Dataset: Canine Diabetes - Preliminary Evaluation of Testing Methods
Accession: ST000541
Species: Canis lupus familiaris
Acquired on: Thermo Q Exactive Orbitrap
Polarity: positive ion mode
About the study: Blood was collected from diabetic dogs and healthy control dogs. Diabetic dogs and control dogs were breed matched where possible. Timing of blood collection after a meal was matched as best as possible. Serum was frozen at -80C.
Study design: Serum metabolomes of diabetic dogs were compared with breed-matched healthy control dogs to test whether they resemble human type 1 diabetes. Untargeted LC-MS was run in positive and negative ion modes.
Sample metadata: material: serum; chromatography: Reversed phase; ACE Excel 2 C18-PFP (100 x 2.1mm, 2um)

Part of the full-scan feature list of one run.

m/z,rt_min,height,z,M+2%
810.5940,16.96,4.1e5,-,-
102.0742,16.96,4.0e5,-,-
215.9827,16.96,1.9e5,-,-
833.5863,16.96,1.9e5,-,-
187.9834,16.96,1.6e5,-,-
89.5065,16.96,5.4e5,-,-
123.0914,16.96,3.1e5,-,-
89.0080,16.96,2.5e5,-,-
182.0220,16.96,1.7e5,-,-
227.0154,16.96,1.6e5,-,-
84.0574,16.97,2.0e5,-,-
188.9779,16.97,3.2e5,-,-
629.5156,16.97,1.6e5,-,-
794.6092,16.98,2.2e5,-,-
796.5822,16.98,2.2e5,-,-
122.0963,16.98,2.0e5,-,-
407.7468,16.98,2.4e5,-,-
111.0508,16.98,2.3e5,-,-
70.9909,16.99,1.7e5,-,-
757.5555,17.00,1.2e6,-,-
760.5747,17.00,5.0e5,-,-
92.5031,17.00,2.8e5,-,-
826.5337,17.00,2.4e5,-,-
406.7397,17.00,1.9e5,2,-
84.0575,17.00,1.8e5,-,-
754.5354,17.00,1.9e5,-,-
871.6022,17.00,1.7e5,1,-
84.0636,17.01,1.2e6,-,-
100.0391,17.01,1.2e6,1,-
82.0481,17.01,5.3e5,-,-
84.0443,17.01,3.6e5,-,-
114.0681,17.01,2.6e5,-,-
80.0495,17.01,2.2e5,-,-
175.0982,17.01,2.0e5,-,-
74.0600,17.01,6.5e5,1,-
152.0816,17.01,5.3e5,-,-
160.0740,17.01,5.1e5,-,-
139.0738,17.01,2.3e5,-,-
136.0867,17.02,1.3e6,1,-
148.0866,17.02,1.1e6,-,-
